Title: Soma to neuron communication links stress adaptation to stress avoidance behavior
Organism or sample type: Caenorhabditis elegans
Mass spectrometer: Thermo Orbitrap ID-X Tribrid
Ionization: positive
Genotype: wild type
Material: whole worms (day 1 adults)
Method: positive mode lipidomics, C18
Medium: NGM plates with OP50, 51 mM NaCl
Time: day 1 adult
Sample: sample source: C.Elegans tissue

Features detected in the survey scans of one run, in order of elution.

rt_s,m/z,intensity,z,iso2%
240,832.534,2.4e5,1,-
240,803.995,2.3e5,2,-
240,764.486,1.9e5,-,-
240,454.368,1.6e5,-,-
241,508.339,6.7e5,-,-
241,632.392,4.3e5,1,-
241,820.513,3.3e5,1,-
241,622.408,2.2e5,-,-
241,512.467,1.8e5,-,-
241,663.442,1.7e5,-,-
243,550.387,1.9e6,1,-
243,452.313,1.3e6,-,-
243,353.341,5.4e5,-,-
243,496.421,3.8e5,-,-
243,878.554,2.8e5,1,-
244,726.470,1.4e6,1,-
244,852.538,1.0e6,-,-
244,347.294,2.7e5,-,-
244,424.426,2.0e5,-,-
246,523.324,2.0e6,1,-
246,559.395,1.2e6,1,-
246,453.318,9.1e5,-,-
246,448.363,9.1e5,1,-
246,454.330,8.5e5,-,-
246,951.129,8.4e5,2,-
246,588.447,7.3e5,1,-
246,413.326,6.9e5,-,-
246,331.206,6.9e5,-,-
246,501.342,6.8e5,-,-
246,441.321,4.9e5,-,-
246,431.337,4.0e5,-,-
246,1069.682,3.9e5,1,56
246,814.523,3.5e5,1,-
246,384.347,3.2e5,-,-
246,476.394,3.2e5,-,-
246,544.384,2.5e5,-,-
246,476.068,2.2e5,2,-
246,602.463,2.1e5,-,-
246,440.410,1.9e5,-,-
246,381.300,1.8e5,-,-
246,498.452,1.7e5,-,-
247,578.039,1.0e6,3,-
247,504.306,6.7e5,-,-
247,634.422,4.8e5,3,-
247,464.313,4.4e5,-,-
247,442.389,3.1e5,-,-
247,433.781,2.3e5,-,-
247,476.320,2.0e5,-,-
249,700.454,1.4e6,1,-
249,830.518,5.0e5,1,-
249,728.486,4.8e5,1,-
249,872.563,4.0e5,1,-
249,452.394,2.9e5,-,-
249,676.454,2.7e5,-,-
250,840.517,2.1e6,1,-
250,508.339,1.0e6,1,-
250,900.534,7.5e5,1,-
250,843.536,5.1e5,-,-
250,1133.721,3.8e5,-,-
250,411.358,3.4e5,-,-
250,567.364,3.3e5,-,-
250,450.771,2.1e5,-,-
250,738.470,1.9e5,-,-
250,802.502,1.7e5,-,-
252,880.509,4.3e5,1,-
252,862.505,2.5e5,1,-
252,314.305,2.5e5,-,-
253,846.549,3.4e5,1,-
253,434.032,2.1e5,-,-
253,504.389,2.0e5,-,-
253,720.446,1.9e5,3,-
253,408.368,1.8e5,-,-
255,478.329,4.2e5,-,-
255,480.416,3.6e5,-,-
256,521.657,6.2e5,3,-
256,415.321,1.9e5,-,-
258,834.528,1.0e6,1,-
258,538.387,5.9e5,1,-
258,606.376,2.4e5,1,-
258,778.503,1.9e5,-,-
258,758.497,1.8e5,-,-
258,395.352,1.6e5,-,-
259,816.518,5.1e5,1,-
259,830.554,2.9e5,1,-
259,398.399,2.4e5,-,-
259,1128.222,2.3e5,-,-
259,995.592,2.1e5,2,-
259,792.538,2.1e5,1,-
259,622.371,1.8e5,-,-
259,752.149,1.7e5,3,-
259,718.465,1.6e5,-,-
261,796.512,5.3e5,1,-
261,608.392,3.0e5,-,-
261,340.394,2.4e5,-,-
261,688.455,1.8e5,-,-
262,840.538,3.5e5,1,-
262,844.547,3.3e5,-,-
262,654.332,2.1e5,-,-
264,399.310,8.4e5,-,-
264,510.392,4.8e5,-,-
